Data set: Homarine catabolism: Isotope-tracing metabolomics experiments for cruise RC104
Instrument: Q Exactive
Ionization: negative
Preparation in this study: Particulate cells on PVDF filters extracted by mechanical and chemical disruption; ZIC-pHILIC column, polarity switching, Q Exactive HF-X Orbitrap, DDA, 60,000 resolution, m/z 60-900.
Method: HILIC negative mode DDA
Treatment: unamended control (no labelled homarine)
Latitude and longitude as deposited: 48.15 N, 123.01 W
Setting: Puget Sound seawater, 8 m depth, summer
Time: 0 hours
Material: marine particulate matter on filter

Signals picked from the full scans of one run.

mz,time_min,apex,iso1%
155.035,21.13,1.5e4,-
76.997,21.13,1.4e4,-
102.987,21.13,1.4e4,-
123.715,21.13,1.2e4,-
212.094,21.15,7.2e4,-
250.922,21.15,1.6e4,-
275.891,21.15,1.4e4,-
121.028,21.17,2.7e4,-
322.918,21.17,1.2e4,-
220.916,21.19,1.6e4,-
195.947,21.22,1.2e4,-
274.909,21.24,1.8e4,-
135.038,21.24,1.7e4,-
290.922,21.26,1.5e4,-
93.027,21.26,1.1e4,-
122.966,21.28,8.2e4,-
199.169,21.28,1.5e4,-
253.902,21.28,1.4e4,-
105.935,21.28,1.3e4,-
227.201,21.31,4.3e4,-
238.948,21.31,4.2e4,-
136.939,21.31,3.6e4,-
89.023,21.31,3.5e4,-
222.914,21.31,3.2e4,-
98.948,21.31,2.9e4,-
98.955,21.31,2.4e4,-
123.901,21.31,1.5e4,-
182.955,21.31,1.4e4,-
293.176,21.31,1.3e4,-
232.924,21.33,2.0e4,-
356.894,21.33,1.8e4,-
255.923,21.33,1.8e4,-
187.930,21.33,1.7e4,-
227.057,21.33,1.4e4,-
319.885,21.33,1.4e4,-
74.023,21.35,8.1e4,-
141.000,21.35,7.4e4,-
246.929,21.35,2.7e4,-
263.911,21.35,2.7e4,-
220.944,21.35,1.6e4,-
157.010,21.37,1.7e4,-
244.925,21.37,1.4e4,-
237.124,21.37,1.1e4,-
102.987,21.39,1.7e4,-
109.003,21.39,1.4e4,-
156.907,21.41,2.7e4,-
84.044,21.41,1.5e4,-
133.943,21.41,1.2e4,-
174.973,21.43,3.5e4,-
141.965,21.43,2.5e4,-
160.953,21.43,1.9e4,-
72.008,21.43,1.8e4,-
61.004,21.43,1.5e4,-
199.062,21.43,1.5e4,-
61.007,21.43,1.2e4,-
192.975,21.43,1.2e4,-
160.070,21.43,1.2e4,-
80.010,21.46,2.9e4,-
96.032,21.46,1.8e4,-
136.014,21.46,1.5e4,-
212.017,21.50,3.6e4,-
158.071,21.50,2.1e4,-
274.922,21.50,1.6e4,-
199.937,21.50,1.3e4,-
102.018,21.50,1.2e4,-
61.001,21.53,2.1e4,-
82.048,21.55,1.7e4,-
215.082,21.55,1.6e4,-
61.017,21.57,4.9e4,-
211.911,21.57,3.3e4,-
256.890,21.57,1.5e4,-
212.131,21.60,3.7e4,-
121.059,21.60,1.4e4,-
92.974,21.60,1.4e4,-
112.003,21.60,1.3e4,-
274.944,21.60,1.2e4,-
232.924,21.62,1.9e4,-
244.925,21.62,1.6e4,-
127.014,21.62,1.3e4,-
172.062,21.64,4.5e4,-
121.028,21.64,3.5e4,-
162.078,21.64,2.9e4,-
137.071,21.64,1.8e4,-
123.066,21.64,1.7e4,-
230.104,21.64,1.7e4,-
255.100,21.64,1.5e4,-
119.035,21.64,1.5e4,-
123.038,21.64,1.5e4,-
108.032,21.64,1.4e4,-
133.059,21.65,3.3e4,-
212.025,21.65,1.6e4,-
302.027,21.65,1.5e4,-
103.014,21.65,1.4e4,-
194.969,21.65,1.4e4,-
61.027,21.65,1.4e4,-
212.874,21.67,4.6e4,-
211.279,21.67,4.5e4,-
212.236,21.67,2.2e4,-
207.088,21.67,1.8e4,-
338.896,21.67,1.5e4,-
